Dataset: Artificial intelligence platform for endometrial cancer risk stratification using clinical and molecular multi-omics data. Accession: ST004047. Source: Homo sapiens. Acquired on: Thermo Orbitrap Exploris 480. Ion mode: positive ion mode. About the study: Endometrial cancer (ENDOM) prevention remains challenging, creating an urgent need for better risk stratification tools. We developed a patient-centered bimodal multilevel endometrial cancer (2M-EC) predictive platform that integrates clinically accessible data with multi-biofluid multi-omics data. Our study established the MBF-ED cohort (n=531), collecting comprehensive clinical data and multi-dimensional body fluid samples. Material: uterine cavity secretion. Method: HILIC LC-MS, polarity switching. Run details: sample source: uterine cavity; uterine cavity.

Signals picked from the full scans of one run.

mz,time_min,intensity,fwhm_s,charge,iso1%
84.044,6.55,2.0e7,5,1,5
110.071,6.62,1.6e7,9,1,6
156.077,6.63,3.3e7,9,1,7
229.155,6.63,2.1e7,9,1,13
203.114,6.63,1.4e7,7,1,8
236.080,6.63,5.7e6,7,1,9
136.062,6.63,5.3e6,13,1,7
241.155,6.65,1.8e7,5,1,13
120.102,6.65,1.2e7,19,-,-
104.107,6.66,6.8e6,5,-,-
146.117,6.67,5.4e7,4,1,8
84.044,6.67,1.4e7,5,-,-
104.992,6.67,8.6e6,3,-,-
148.060,6.68,2.2e7,5,1,6
144.927,6.70,7.5e6,28,-,-
405.023,6.70,5.0e6,5,-,-
200.041,6.71,5.1e6,7,-,-
128.953,6.72,9.8e7,3,-,-
214.006,6.72,4.8e7,5,1,7
192.024,6.72,4.0e7,5,1,5
253.999,6.72,1.2e7,5,1,6
319.970,6.72,5.2e6,5,-,-
296.009,6.73,3.3e7,5,1,8
401.973,6.73,8.5e6,5,1,11
460.015,6.73,7.2e6,4,1,17
483.976,6.73,6.9e6,4,1,11
565.979,6.73,5.9e6,5,1,14
104.992,6.74,1.3e8,5,-,-
144.985,6.74,1.1e7,21,-,-
284.972,6.74,9.5e6,15,1,7
187.999,6.74,6.6e6,17,-,-
202.969,6.74,5.4e6,15,-,-
542.018,6.74,5.1e6,4,1,12
199.991,6.79,7.4e6,7,-,-
296.066,6.83,5.8e7,8,1,8
538.968,6.84,3.1e7,17,1,13
456.965,6.84,1.9e7,17,-,-
808.938,6.84,1.3e7,15,1,20
761.016,6.84,5.7e6,13,-,-
268.999,6.85,2.3e8,17,1,7
292.960,6.85,6.0e7,18,1,7
433.004,6.85,4.4e7,15,1,12
515.007,6.85,4.0e7,15,1,15
620.971,6.85,2.4e7,15,1,14
702.974,6.85,2.0e7,14,1,17
374.962,6.85,1.9e7,18,-,-
597.010,6.85,1.7e7,14,1,19
784.977,6.85,1.4e7,13,1,21
679.013,6.85,9.6e6,13,1,23
832.900,6.85,9.3e6,16,1,21
890.941,6.85,8.5e6,14,1,21
866.980,6.85,8.0e6,13,1,26
186.995,6.86,1.3e8,18,-,-
104.992,6.86,1.3e8,9,1,2
226.988,6.86,2.6e7,19,-,-
351.001,6.86,1.8e7,15,1,10
726.935,6.87,1.5e7,16,1,16
496.958,6.87,1.1e7,18,-,-
280.092,6.88,1.7e8,8,1,9
104.107,6.88,9.1e7,8,1,6
537.194,6.88,1.5e7,7,1,17
258.110,6.88,1.4e7,8,1,9
668.894,6.88,9.1e6,17,-,-
578.961,6.88,7.0e6,17,1,28
414.955,6.88,7.0e6,19,1,13
302.074,6.88,5.2e6,9,1,13
221.019,6.89,2.3e7,8,1,6
198.974,6.89,1.6e7,8,-,-
362.095,6.89,1.2e7,8,1,14
644.933,6.90,1.7e7,17,-,-
562.930,6.90,1.5e7,18,1,15
750.896,6.90,8.9e6,17,1,20
602.922,6.90,6.5e6,18,-,-
914.903,6.90,5.2e6,15,1,22
128.953,6.93,1.2e8,14,1,1
316.921,6.93,1.8e7,21,-,-
480.927,6.93,1.4e7,19,1,10
250.949,6.93,1.4e7,21,-,-
398.924,6.93,1.4e7,20,1,7
586.891,6.93,7.4e6,17,-,-
332.952,6.96,9.6e6,21,-,-
520.919,6.96,6.8e6,19,-,-
438.916,6.96,6.6e6,21,1,10
234.918,6.96,5.6e6,35,-,-
356.913,6.97,6.3e6,19,1,6
365.105,6.97,5.4e6,19,-,-
504.888,6.97,5.3e6,19,-,-
246.924,7.03,7.1e6,6,-,-
328.926,7.03,5.9e6,6,1,5
164.920,7.04,2.4e7,6,-,-
274.911,7.10,7.3e6,24,-,-
162.112,7.11,6.7e6,23,1,8
156.077,7.13,6.8e6,64,-,-
178.946,7.17,6.6e6,14,-,-
112.087,7.19,6.4e6,20,1,6
768.850,7.67,6.8e6,5,2,77
779.841,7.68,8.9e6,5,2,75
344.059,7.71,3.3e7,5,1,12
322.077,7.71,1.0e7,5,1,12
366.041,7.71,9.9e6,5,1,14
388.023,7.71,5.3e6,5,1,12
136.062,7.74,6.1e6,76,1,6
600.468,7.82,5.6e6,4,-,-
556.442,7.82,5.2e6,5,-,-
527.158,7.85,3.8e7,9,1,21
247.094,8.05,6.0e6,29,1,11
556.442,8.08,5.6e6,5,-,-
600.468,8.08,5.6e6,5,1,41
644.494,8.08,5.5e6,2,1,39
688.520,8.08,5.3e6,2,-,-
613.159,8.23,1.7e7,5,1,24
635.141,8.23,6.0e6,5,1,28
104.107,8.24,6.7e6,3,-,-
162.112,8.26,3.2e7,4,1,9
311.269,8.26,2.1e7,3,1,18
118.086,8.26,1.9e7,6,1,7
204.123,8.26,1.7e7,4,1,9
132.077,8.26,1.2e7,5,1,4
333.251,8.26,1.0e7,3,1,15
184.073,8.38,1.3e8,28,-,-
206.055,8.38,1.4e7,26,-,-
185.077,8.42,7.8e6,29,-,-
689.211,8.50,1.6e7,7,1,28
203.150,8.78,5.5e6,7,1,9
196.118,8.78,5.3e6,10,1,9
175.119,9.18,4.5e7,33,1,7
84.081,9.18,7.7e6,5,-,-
147.113,9.20,1.1e7,11,1,8
130.086,9.21,1.3e7,11,-,-
84.081,9.21,9.1e6,5,1,5
246.181,9.56,1.0e7,13,1,11
357.249,9.69,6.7e6,13,1,18
616.176,9.94,3.0e7,13,1,40
74.096,10.64,5.8e6,14,-,-
74.096,10.84,1.3e7,8,-,-
74.096,10.87,1.3e7,3,-,-
74.096,10.94,1.4e7,4,-,-
74.096,11.11,1.5e7,7,-,-
74.096,11.17,1.5e7,7,-,-
74.096,11.29,1.4e7,6,-,-
74.096,11.39,1.6e7,3,-,-
74.096,11.53,1.4e7,5,-,-
74.096,11.66,1.6e7,8,-,-
74.096,11.74,1.6e7,4,-,-
74.096,11.86,1.7e7,7,-,-
